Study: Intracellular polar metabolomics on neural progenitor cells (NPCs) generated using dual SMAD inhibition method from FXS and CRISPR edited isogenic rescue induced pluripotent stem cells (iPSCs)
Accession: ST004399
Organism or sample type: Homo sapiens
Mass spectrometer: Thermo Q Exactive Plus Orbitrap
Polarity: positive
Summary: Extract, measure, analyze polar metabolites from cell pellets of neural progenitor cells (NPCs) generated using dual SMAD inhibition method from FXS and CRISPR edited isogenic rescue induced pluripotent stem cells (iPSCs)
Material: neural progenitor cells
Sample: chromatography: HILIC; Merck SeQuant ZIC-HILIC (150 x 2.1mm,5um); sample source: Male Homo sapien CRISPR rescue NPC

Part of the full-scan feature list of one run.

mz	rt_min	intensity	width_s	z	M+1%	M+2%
245.113	4.94	4.5e4	9	-	-	-
241.154	4.96	2.2e5	56	-	-	-
129.066	4.96	1.7e5	70	-	-	-
118.090	4.96	1.5e5	80	-	-	-
176.118	4.96	1.0e5	148	-	-	-
294.154	4.96	9.1e4	22	-	-	-
118.092	4.96	6.6e4	45	-	-	-
212.104	4.96	5.9e4	10	-	-	-
208.144	4.98	2.6e5	303	-	-	-
154.097	4.98	1.6e5	219	-	-	-
212.105	4.98	6.1e4	7	-	-	-
115.050	4.98	5.8e4	7	-	-	-
195.076	4.98	5.7e4	23	-	-	-
314.180	4.98	5.0e4	14	-	-	-
139.098	5.01	2.6e5	17	-	-	-
142.134	5.01	7.0e4	36	-	-	-
178.086	5.01	7.0e4	24	-	-	-
209.128	5.01	5.5e4	13	-	-	-
150.077	5.03	2.7e5	16	-	-	-
185.092	5.03	1.8e5	278	-	-	-
230.102	5.03	7.3e4	56	-	-	-
332.331	5.03	5.3e4	22	-	-	-
108.045	5.06	1.0e5	157	-	-	-
91.095	5.06	8.2e4	50	-	-	-
159.028	5.08	8.4e4	12	-	-	-
177.095	5.08	8.1e4	27	-	-	-
178.114	5.08	6.0e4	20	-	-	-
179.093	5.08	5.9e4	26	-	-	-
248.113	5.08	5.3e4	9	-	-	-
156.991	5.08	4.8e4	14	-	-	-
106.106	5.10	2.7e5	67	-	-	-
114.103	5.10	2.0e5	86	-	-	-
117.139	5.10	1.3e5	16	-	-	-
365.105	5.10	1.1e5	23	-	-	-
132.150	5.10	8.5e4	50	-	-	-
452.880	5.10	7.8e4	33	-	-	-
163.112	5.10	6.2e4	76	-	-	-
238.118	5.10	5.2e4	22	-	-	-
132.056	5.10	5.1e4	9	-	-	-
164.038	5.10	4.8e4	12	-	-	-
128.954	5.13	2.0e5	27	-	-	-
222.112	5.13	1.5e5	60	-	-	-
193.155	5.13	1.3e5	56	-	-	-
134.071	5.13	6.8e4	27	-	-	-
122.086	5.13	6.4e4	49	-	-	-
176.875	5.13	5.4e4	17	-	-	-
98.060	5.15	1.2e5	171	-	-	-
186.076	5.15	1.0e5	36	-	-	-
313.176	5.15	8.1e4	65	-	-	-
212.084	5.15	7.0e4	24	-	-	-
213.094	5.15	6.9e4	12	-	-	-
85.040	5.15	5.7e4	14	-	-	-
75.056	5.15	5.6e4	27	-	-	-
257.259	5.15	5.2e4	20	-	-	-
212.033	5.15	5.2e4	13	-	-	-
141.051	5.15	4.8e4	7	-	-	-
70.066	5.18	3.0e5	89	-	-	-
122.071	5.18	1.9e5	135	-	-	-
203.102	5.18	1.4e5	24	-	-	-
118.134	5.18	5.7e4	16	-	-	-
254.160	5.18	5.3e4	13	-	-	-
181.108	5.18	4.5e4	16	-	-	-
206.154	5.18	4.5e4	12	-	-	-
89.108	5.20	2.9e5	46	-	-	-
199.108	5.20	1.6e5	161	-	-	-
229.118	5.20	1.2e5	162	-	-	-
227.139	5.20	7.8e4	50	-	-	-
167.101	5.20	7.5e4	99	-	-	-
195.076	5.20	6.8e4	16	-	-	-
178.086	5.20	5.5e4	6	-	-	-
133.079	5.20	5.5e4	12	-	-	-
278.903	5.20	5.2e4	14	-	-	-
257.149	5.20	4.8e4	13	-	-	-
170.092	5.20	4.6e4	16	-	-	-
175.144	5.22	1.3e5	79	-	-	-
176.066	5.22	1.0e5	12	-	-	-
212.104	5.22	6.7e4	12	-	-	-
112.112	5.22	5.3e4	20	-	-	-
114.078	5.22	5.2e4	20	-	-	-
228.232	5.25	1.4e5	32	-	-	-
128.082	5.25	8.2e4	135	-	-	-
115.050	5.25	7.1e4	13	-	-	-
245.113	5.25	5.2e4	10	-	-	-
164.057	5.25	4.4e4	10	-	-	-
130.050	5.27	4.2e5	50	-	-	-
174.076	5.27	2.2e5	16	-	-	-
140.071	5.27	1.3e5	196	-	-	-
262.165	5.27	1.2e5	16	-	-	-
428.275	5.27	1.1e5	62	-	-	-
107.967	5.27	9.0e4	7	-	-	-
119.061	5.27	7.0e4	43	-	-	-
96.064	5.27	6.9e4	45	-	-	-
112.076	5.30	9.5e4	56	-	-	-
156.150	5.30	6.6e4	17	-	-	-
103.123	5.30	6.6e4	23	-	-	-
91.055	5.32	1.8e5	9	-	-	-
150.103	5.32	1.1e5	128	-	-	-
207.076	5.32	6.3e4	26	-	-	-
205.097	5.32	5.6e4	19	-	-	-
158.165	5.32	5.1e4	10	-	-	-
158.129	5.34	2.3e5	170	-	-	-
204.087	5.34	1.6e5	185	-	-	-
339.373	5.34	1.5e5	49	-	-	-
284.197	5.34	1.1e5	23	-	-	-
149.128	5.34	1.0e5	119	-	-	-
137.107	5.34	8.4e4	39	-	-	-
126.077	5.34	6.9e4	76	-	-	-
144.102	5.37	2.7e5	29	-	-	-
129.139	5.37	2.1e5	24	-	-	-
118.082	5.37	1.6e5	40	-	-	-
164.092	5.37	1.6e5	82	-	-	-
168.077	5.37	1.3e5	16	-	-	-
209.092	5.37	1.3e5	45	-	-	-
184.181	5.37	1.3e5	57	-	-	-
210.112	5.37	1.0e5	75	-	-	-
212.085	5.37	7.5e4	13	-	-	-
128.090	5.37	7.2e4	37	-	-	-
103.087	5.37	6.4e4	33	-	-	-
164.070	5.37	4.7e4	12	-	-	-
224.139	5.37	4.7e4	10	-	-	-
283.070	5.39	3.7e5	9	-	-	-
521.169	5.39	1.8e5	7	-	-	-
210.124	5.39	1.4e5	16	-	-	-
119.118	5.39	1.2e5	56	-	-	-
150.091	5.39	7.0e4	17	-	-	-
200.139	5.39	6.4e4	29	-	-	-
106.053	5.39	6.3e4	47	-	-	-
472.176	5.42	2.5e5	10	-	-	-
168.149	5.42	1.0e5	173	-	-	-
316.190	5.42	9.9e4	14	-	-	-
111.044	5.42	7.5e4	132	-	-	-
162.076	5.44	3.0e5	17	-	-	-
91.055	5.44	2.0e5	18	-	-	-
279.159	5.44	1.5e5	67	-	-	-
179.081	5.44	1.3e5	75	-	-	-
416.373	5.44	1.2e5	29	-	-	-
76.076	5.46	4.7e5	18	-	-	-
219.097	5.46	4.3e5	16	-	-	-
130.123	5.46	4.0e5	108	-	-	-
190.107	5.46	2.9e5	187	-	-	-
85.029	5.46	1.8e5	14	-	-	-
212.139	5.46	1.8e5	20	-	-	-
154.086	5.46	1.7e5	59	-	-	-
177.102	5.46	1.5e5	49	-	-	-
155.154	5.46	1.5e5	69	-	-	-
143.118	5.46	1.4e5	34	-	-	-
141.121	5.46	1.4e5	55	-	-	-
182.092	5.46	1.3e5	24	-	-	-
190.051	5.46	1.2e5	9	-	-	-
145.049	5.46	1.2e5	10	-	-	-
156.077	5.46	1.1e5	19	-	-	-
158.040	5.46	9.7e4	82	-	-	-
175.086	5.46	8.9e4	73	-	-	-
136.076	5.46	8.7e4	34	-	-	-
533.124	5.49	3.7e5	26	1	50	40
110.072	5.49	3.7e5	82	-	-	-
157.133	5.49	2.8e5	158	-	-	-
345.196	5.49	2.2e5	28	-	-	-
615.227	5.49	2.0e5	21	-	-	-
174.128	5.49	1.4e5	113	-	-	-
151.097	5.49	1.4e5	172	-	-	-
215.103	5.49	1.2e5	63	-	-	-
152.037	5.51	2.5e5	9	-	-	-
607.239	5.51	2.2e5	11	-	-	-
381.079	5.51	1.1e5	27	-	-	-
242.113	5.53	3.1e5	18	-	-	-
406.167	5.53	2.7e5	20	-	-	-
726.287	5.53	2.1e5	14	-	-	-
279.093	5.53	1.7e5	17	-	-	-
978.383	5.53	1.4e5	7	-	-	-
213.094	5.53	1.2e5	27	-	-	-
115.076	5.56	3.7e5	16	-	-	-
374.160	5.56	3.3e5	26	-	-	-
255.101	5.56	2.2e5	24	-	-	-
537.142	5.56	2.0e5	11	-	-	-
432.200	5.56	1.6e5	26	-	-	-
178.127	5.56	1.4e5	7	-	-	-
81.919	5.56	8.5e4	21	-	-	-
99.091	5.58	4.4e5	13	-	-	-
312.195	5.58	4.2e5	16	-	-	-
734.276	5.58	3.7e5	16	1	65	-
342.169	5.58	3.6e5	24	-	-	-
755.254	5.58	2.5e5	16	-	-	-
173.128	5.58	2.0e5	59	-	-	-
119.300	5.58	1.5e5	16	-	-	-
615.728	5.58	1.4e5	11	-	-	-
317.083	5.58	1.2e5	13	-	-	-
409.211	5.60	2.8e5	24	-	-	-
242.098	5.60	2.1e5	18	-	-	-
221.095	5.60	2.1e5	14	-	-	-
760.360	5.60	1.9e5	11	-	-	-
608.238	5.60	1.6e5	16	-	-	-
280.062	5.60	1.3e5	18	-	-	-
326.174	5.60	1.3e5	20	-	-	-
105.045	5.60	1.3e5	135	-	-	-
74.098	5.60	1.3e5	11	-	-	-
182.085	5.60	1.1e5	24	-	-	-
79.478	5.60	1.0e5	13	-	-	-
263.084	5.63	4.2e5	33	-	-	-
74.060	5.63	2.4e5	6	-	-	-
775.239	5.63	2.4e5	16	-	-	-
836.376	5.63	2.3e5	17	-	-	-
143.118	5.63	1.7e5	17	-	-	-
119.084	5.63	1.7e5	51	-	-	-
362.175	5.63	1.7e5	28	-	-	-
350.185	5.63	1.6e5	13	-	-	-
184.073	5.63	1.5e5	21	-	-	-
518.161	5.63	1.5e5	14	-	-	-
352.164	5.63	1.2e5	23	-	-	-
239.222	5.65	3.4e5	14	-	-	-
106.087	5.65	3.4e5	31	-	-	-
238.985	5.65	2.7e5	10	-	-	-
120.091	5.65	2.1e5	50	-	-	-
79.042	5.65	1.9e5	14	-	-	-
185.128	5.65	1.3e5	54	-	-	-
137.082	5.65	1.1e5	44	-	-	-
187.144	5.65	9.6e4	89	-	-	-
977.383	5.68	3.8e5	20	-	-	-
382.211	5.68	3.3e5	16	-	-	-
734.778	5.68	3.0e5	17	-	-	-
81.920	5.68	1.9e5	20	-	-	-
452.189	5.68	1.9e5	17	-	-	-
362.185	5.68	1.0e5	13	-	-	-
235.074	5.70	3.3e5	20	-	-	-
299.043	5.70	3.2e5	24	-	-	-
754.257	5.70	2.4e5	24	-	-	-
299.175	5.70	1.9e5	11	-	-	-
506.203	5.70	1.7e5	24	-	-	-
369.216	5.70	1.6e5	26	-	-	-
133.133	5.70	1.5e5	13	-	-	-
152.082	5.70	1.1e5	84	-	-	-
169.097	5.72	3.2e5	112	-	-	-
155.118	5.72	2.6e5	94	-	-	-
388.156	5.72	2.5e5	10	-	-	-
140.068	5.72	2.1e5	20	-	-	-
237.091	5.72	1.7e5	13	-	-	-
127.073	5.72	1.4e5	14	-	-	-
356.185	5.72	1.4e5	11	-	-	-
236.083	5.72	1.3e5	10	-	-	-
119.060	5.72	9.3e4	145	-	-	-
163.112	5.72	8.7e4	56	-	-	-
146.129	5.72	6.9e4	11	-	-	-
396.227	5.75	3.0e5	13	-	-	-
443.195	5.75	1.8e5	11	-	-	-
236.035	5.75	1.5e5	6	-	-	-
321.131	5.75	1.0e5	52	-	-	-
315.017	5.77	4.2e5	26	-	-	-
104.053	5.77	3.7e5	13	-	-	-
759.266	5.77	2.6e5	17	-	-	-
118.091	5.77	2.6e5	100	-	-	-
102.055	5.77	2.1e5	23	-	-	-
388.254	5.77	1.2e5	17	-	-	-
488.150	5.77	1.1e5	13	-	-	-
710.273	5.79	3.3e5	18	-	-	-
248.149	5.79	2.9e5	16	-	-	-
118.082	5.79	2.7e5	21	-	-	-
91.055	5.79	1.9e5	13	-	-	-
152.055	5.79	1.8e5	28	-	-	-
165.066	5.79	1.1e5	14	-	-	-
472.175	5.82	3.0e5	11	-	-	-
132.121	5.82	2.3e5	70	-	-	-
302.114	5.82	2.1e5	26	-	-	-
84.045	5.82	1.9e5	61	-	-	-
118.092	5.82	1.2e5	16	-	-	-
300.201	5.82	1.1e5	69	-	-	-
220.118	5.82	1.1e5	27	-	-	-
251.097	5.82	8.9e4	13	-	-	-
223.108	5.82	8.3e4	76	-	-	-
261.131	5.82	8.3e4	32	-	-	-
261.031	5.82	7.9e4	19	-	-	-
225.123	5.82	6.1e4	20	-	-	-
115.050	5.82	5.5e4	39	-	-	-
192.138	5.84	8.8e4	109	-	-	-
136.097	5.84	6.0e4	9	-	-	-
189.087	5.87	3.0e5	14	-	-	-
232.040	5.87	2.0e5	54	-	-	-
203.139	5.87	1.1e5	20	-	-	-
316.190	5.87	1.0e5	79	-	-	-
170.096	5.87	7.5e4	77	-	-	-
82.066	5.87	7.3e4	27	-	-	-
283.070	5.89	3.7e5	19	-	-	-
164.092	5.89	2.4e5	17	-	-	-
184.060	5.89	2.2e5	14	-	-	-
156.065	5.89	9.7e4	29	-	-	-
91.095	5.91	8.5e4	24	-	-	-
87.056	5.91	7.8e4	80	-	-	-
409.183	5.91	6.8e4	45	-	-	-
280.187	5.91	6.5e4	13	-	-	-
142.123	5.91	5.5e4	11	-	-	-
169.072	5.94	1.3e5	32	-	-	-
236.035	5.94	1.2e5	22	-	-	-
190.051	5.94	8.1e4	16	-	-	-
223.075	5.94	6.8e4	9	-	-	-
365.105	5.96	1.4e5	14	-	-	-
148.116	5.96	1.3e5	64	-	-	-
192.024	5.96	8.8e4	11	-	-	-
121.040	5.96	5.9e4	16	-	-	-
91.055	6.01	1.6e5	10	-	-	-
186.076	6.01	1.0e5	52	-	-	-
112.112	6.01	6.2e4	14	-	-	-
138.055	6.03	2.4e5	27	-	-	-
179.081	6.03	1.1e5	83	-	-	-
278.248	6.03	8.9e4	70	-	-	-
111.044	6.03	7.6e4	56	-	-	-
220.108	6.03	5.7e4	13	-	-	-
248.078	6.03	4.9e4	10	-	-	-
195.088	6.03	4.8e4	9	-	-	-
224.139	6.03	4.5e4	9	-	-	-
198.001	6.03	4.3e4	16	-	-	-
147.149	6.06	6.2e4	29	-	-	-
310.114	6.06	6.1e4	43	-	-	-
200.237	6.06	5.8e4	27	-	-	-
248.170	6.08	7.2e4	60	-	-	-
146.129	6.08	5.6e4	14	-	-	-
277.199	6.10	1.6e5	69	-	-	-
177.139	6.10	6.4e4	26	-	-	-
355.368	6.10	6.0e4	13	-	-	-
188.092	6.13	8.2e4	67	-	-	-
158.165	6.13	8.1e4	99	-	-	-
149.082	6.13	7.2e4	57	-	-	-
210.134	6.13	6.9e4	32	-	-	-
222.097	6.13	5.7e4	19	-	-	-
215.094	6.13	5.5e4	17	-	-	-
142.123	6.13	5.3e4	22	-	-	-
108.081	6.13	5.2e4	14	-	-	-
108.068	6.13	5.0e4	11	-	-	-
163.123	6.13	4.5e4	10	-	-	-
186.112	6.13	4.3e4	11	-	-	-
220.133	6.15	8.7e4	72	-	-	-
114.128	6.15	7.9e4	99	-	-	-
177.066	6.15	6.0e4	23	-	-	-
149.107	6.15	5.6e4	26	-	-	-
133.097	6.18	2.0e5	120	-	-	-
157.061	6.18	1.3e5	19	-	-	-
193.118	6.18	1.1e5	16	-	-	-
160.061	6.18	1.0e5	46	-	-	-
215.139	6.18	7.4e4	76	-	-	-
227.139	6.18	6.2e4	26	-	-	-
119.049	6.18	5.0e4	23	-	-	-
282.119	6.20	2.3e5	20	-	-	-
191.081	6.20	1.6e5	123	-	-	-
141.051	6.20	1.0e5	99	-	-	-
122.086	6.20	5.8e4	11	-	-	-
146.118	6.20	5.7e4	30	-	-	-
212.033	6.20	5.4e4	26	-	-	-
107.061	6.22	4.2e5	53	-	-	-
149.071	6.22	3.9e5	107	-	-	-
139.087	6.22	3.7e5	112	-	-	-
156.113	6.22	1.8e5	72	-	-	-
138.066	6.22	1.4e5	56	-	-	-
129.139	6.22	1.3e5	64	-	-	-
277.105	6.22	1.2e5	54	-	-	-
279.093	6.22	1.2e5	100	-	-	-
116.090	6.22	1.0e5	66	-	-	-
163.108	6.22	9.8e4	55	-	-	-
169.133	6.22	8.4e4	57	-	-	-
237.123	6.22	6.3e4	29	-	-	-
196.116	6.22	6.1e4	19	-	-	-
375.937	6.22	6.0e4	22	-	-	-
201.160	6.22	5.4e4	27	-	-	-
178.114	6.22	5.3e4	19	-	-	-
113.071	6.25	3.7e5	107	-	-	-
150.077	6.25	3.2e5	37	-	-	-
187.108	6.25	2.8e5	36	-	-	-
222.112	6.25	1.7e5	106	-	-	-
212.118	6.25	1.5e5	59	-	-	-
127.058	6.25	1.4e5	74	-	-	-
278.903	6.25	8.0e4	19	-	-	-
196.108	6.25	7.5e4	36	-	-	-
147.076	6.25	6.9e4	22	-	-	-
305.157	6.25	5.4e4	11	-	-	-
210.112	6.27	1.0e5	79	-	-	-
160.901	6.27	7.3e4	29	-	-	-
89.060	6.27	4.4e4	11	-	-	-
123.092	6.30	2.2e5	83	-	-	-
152.057	6.30	1.7e5	20	-	-	-
168.113	6.30	1.4e5	168	-	-	-
194.093	6.30	1.3e5	117	-	-	-
189.113	6.30	7.6e4	80	-	-	-
161.071	6.30	7.6e4	40	-	-	-
193.108	6.30	7.1e4	16	-	-	-
339.373	6.32	1.9e5	85	-	-	-
71.061	6.32	1.1e5	72	-	-	-
203.139	6.32	1.1e5	32	-	-	-
103.123	6.32	8.6e4	85	-	-	-
194.048	6.32	8.2e4	14	-	-	-
195.088	6.32	5.6e4	13	-	-	-
206.154	6.32	5.4e4	16	-	-	-
87.100	6.32	4.8e4	17	-	-	-
244.079	6.34	1.5e5	45	-	-	-
211.144	6.34	6.6e4	32	-	-	-
118.098	6.34	5.3e4	13	-	-	-
128.954	6.37	3.0e5	43	-	-	-
118.092	6.37	8.4e4	32	-	-	-
144.927	6.37	8.4e4	39	-	-	-
164.128	6.37	8.1e4	26	-	-	-
167.101	6.37	8.0e4	29	-	-	-
242.284	6.37	5.8e4	29	-	-	-
497.235	6.37	4.7e4	10	-	-	-
296.045	6.37	4.5e4	11	-	-	-
